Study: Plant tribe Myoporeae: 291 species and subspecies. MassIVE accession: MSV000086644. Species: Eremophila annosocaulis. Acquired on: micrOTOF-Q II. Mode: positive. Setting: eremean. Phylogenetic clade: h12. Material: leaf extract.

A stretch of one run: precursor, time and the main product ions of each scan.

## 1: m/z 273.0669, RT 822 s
68.996 5
91.054 9
103.053 6
121.026 6
149.024 58
150.026 7
153.016 65
153.072 6
181.059 4
199.077 100
200.077 12
209.061 6
227.068 18
228.067 5
255.067 9

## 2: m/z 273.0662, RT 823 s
91.055 7
103.055 8
131.085 5
149.024 41
153.017 73
153.071 5
154.036 6
199.076 100
200.079 12
227.071 14
255.067 4

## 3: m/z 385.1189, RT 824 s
71.049 5
113.059 36
149.023 13
153.018 39
199.075 31
200.080 4
227.070 100
228.073 14
255.065 47
256.067 8
273.075 38
274.080 6

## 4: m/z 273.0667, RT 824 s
91.053 11
121.025 6
149.023 50
153.017 57
181.067 4
199.076 100
200.075 18
227.072 14
255.064 8

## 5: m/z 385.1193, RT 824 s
71.050 6
113.060 36
149.022 16
153.018 36
199.075 33
227.070 100
228.074 15
255.065 43
256.066 8
273.075 34
274.081 5

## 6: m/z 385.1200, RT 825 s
71.049 6
113.060 38
149.023 14
153.018 42
199.076 32
200.079 5
227.070 100
228.074 16
255.066 48
256.068 8
273.076 39
274.080 7

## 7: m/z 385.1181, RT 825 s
71.049 6
113.060 34
149.023 15
153.019 41
199.076 31
200.079 5
227.070 100
228.074 15
255.064 41
256.069 7
273.076 32
274.080 6

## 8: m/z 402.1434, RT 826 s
71.051 5
113.059 41
149.022 6
153.018 34
199.074 16
227.070 100
228.068 11
255.066 38
256.073 6
273.075 94
274.080 18

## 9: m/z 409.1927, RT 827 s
93.074 6
107.090 5
109.103 20
110.111 6
135.113 22
153.017 5
153.129 5
161.131 7
257.081 100
258.085 23
272.078 6
357.667 5

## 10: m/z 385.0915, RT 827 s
71.049 6
113.059 33
149.023 14
153.018 37
199.075 31
227.070 100
228.072 13
255.064 44
256.070 6
273.076 34
274.079 7

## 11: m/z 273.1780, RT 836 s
79.056 7
81.070 5
91.054 9
93.071 6
103.055 5
116.050 5
122.034 6
131.084 6
135.081 5
141.072 5
145.100 8
149.023 47
153.019 49
155.025 5
161.132 7
165.067 6
171.083 5
199.075 100
200.079 13
227.064 11
228.071 5
255.226 5

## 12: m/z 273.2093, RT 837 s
105.066 6
119.091 6
128.063 5
131.090 7
135.083 6
149.024 38
153.017 56
153.067 11
157.110 6
161.108 7
199.077 100
200.080 30
209.053 5
210.065 7
227.068 16
255.061 8

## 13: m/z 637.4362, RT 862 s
81.069 14
83.085 6
95.085 6
97.101 4
105.069 7
107.085 7
109.101 14
119.083 7
121.099 12
123.118 12
133.102 8
135.119 6
137.130 4
145.100 4
147.116 6
149.135 6
159.116 11
161.131 12
163.145 10
165.090 10
173.131 10
177.091 6
185.132 8
189.126 7
199.151 9
201.162 5
207.136 5
219.137 11
231.139 9
233.153 4
245.154 8
255.211 49
256.208 9
283.203 14
301.214 100
302.219 17

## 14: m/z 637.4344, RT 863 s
81.072 10
83.086 8
95.085 9
105.068 7
107.084 8
109.100 11
119.085 12
121.100 11
123.119 6
133.101 4
135.116 9
139.074 5
145.101 6
147.116 7
149.133 9
159.115 8
161.133 14
163.148 9
165.092 11
171.119 5
173.135 7
175.147 4
185.132 6
191.109 4
199.149 11
219.141 8
231.137 7
245.154 10
255.211 53
256.219 8
257.224 4
273.216 4
283.208 12
301.216 100
302.219 19

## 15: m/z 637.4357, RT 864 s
81.069 9
83.084 6
93.070 7
95.087 5
105.068 7
109.101 15
119.085 10
121.103 10
123.117 7
133.104 6
135.115 7
147.114 5
149.131 8
157.099 4
159.116 6
161.132 14
163.149 9
165.091 12
171.114 5
173.133 8
185.137 5
199.150 7
205.125 4
207.137 8
213.164 4
219.135 8
231.137 9
245.154 7
255.212 51
256.216 10
283.207 15
301.215 100
302.221 18

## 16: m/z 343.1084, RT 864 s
71.049 40
149.022 22
153.017 52
154.028 5
199.078 34
200.080 5
227.069 100
228.072 16
255.063 37
256.064 5
273.075 39
274.083 6

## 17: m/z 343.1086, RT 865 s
71.049 44
72.052 5
149.023 21
153.018 66
199.075 54
200.078 5
227.071 100
228.073 21
255.066 45
256.069 6
273.076 45
274.079 8

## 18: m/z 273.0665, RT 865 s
91.054 18
103.055 4
105.041 5
131.083 7
149.023 39
153.018 63
153.068 5
154.021 6
159.112 6
167.044 5
185.133 4
187.145 5
199.076 100
200.085 9
227.071 16
255.073 4
256.092 5
271.062 5

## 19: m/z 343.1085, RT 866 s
71.049 42
149.022 19
153.018 56
154.019 4
199.075 40
200.080 5
227.070 100
228.075 13
255.065 37
256.068 6
273.075 40
274.079 5

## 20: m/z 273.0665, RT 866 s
91.054 11
103.055 6
131.083 4
149.024 53
150.028 8
153.018 70
154.024 6
181.068 5
199.075 100
200.078 20
209.064 4
227.068 22
228.077 7
255.064 10

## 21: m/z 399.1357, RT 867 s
91.048 4
105.036 5
109.067 6
113.059 8
114.099 4
127.075 39
149.024 18
153.019 36
199.079 24
200.075 5
227.070 100
228.075 9
255.068 55
256.073 5
257.104 5
273.075 55
274.075 14

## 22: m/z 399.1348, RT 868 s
81.067 5
85.065 6
127.076 40
149.021 8
153.017 37
199.074 28
200.076 6
227.070 100
228.070 13
255.065 54
256.066 11
273.076 51
274.081 8

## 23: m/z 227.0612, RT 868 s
68.997 12
91.056 8
121.031 14
128.056 6
129.069 5
131.087 7
143.091 5
149.025 62
152.059 6
153.070 30
171.082 9
181.067 18
184.045 4
197.061 7
198.072 5
199.076 100
200.076 17

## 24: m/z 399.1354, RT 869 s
127.075 38
149.028 8
150.028 4
153.018 31
199.075 31
200.077 5
227.070 100
228.072 13
255.065 41
273.076 52
274.078 7

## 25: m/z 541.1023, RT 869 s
105.068 12
166.998 18
168.008 8
185.010 7
241.051 13
243.070 5
270.063 7
271.058 100
272.062 12
273.076 8

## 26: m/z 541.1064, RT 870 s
105.076 13
153.018 8
166.996 30
168.013 4
185.007 12
241.049 28
269.060 5
270.049 10
271.060 100
272.064 25
273.069 10

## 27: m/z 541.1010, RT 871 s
105.075 5
166.998 22
185.008 7
241.051 18
242.052 5
243.061 4
270.046 9
271.060 100
272.063 21
273.074 8
426.221 5

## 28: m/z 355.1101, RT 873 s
81.068 11
83.049 100
93.069 11
107.083 6
124.125 5
133.109 5
135.114 7
145.103 5
161.107 5
163.114 7
185.130 5
191.154 8
199.152 5
201.126 6
219.140 6
227.073 5

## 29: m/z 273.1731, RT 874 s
91.055 10
92.060 10
103.055 7
105.072 8
141.100 6
145.101 9
147.091 6
149.024 37
153.018 49
154.041 9
155.029 7
155.084 6
199.075 100
200.080 11
209.056 6
227.071 17
229.188 8
255.059 10

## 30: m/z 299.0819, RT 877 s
81.069 47
91.056 50
93.080 21
95.085 22
105.066 51
107.048 19
107.086 67
109.098 32
119.084 100
121.100 28
129.070 18
133.102 19
142.072 40
143.086 19
145.100 43
147.081 28
150.103 17
157.102 47
159.117 60
171.126 16
197.132 21
211.118 17
219.163 16
255.209 20
256.074 57
258.067 16
284.067 46
285.079 28
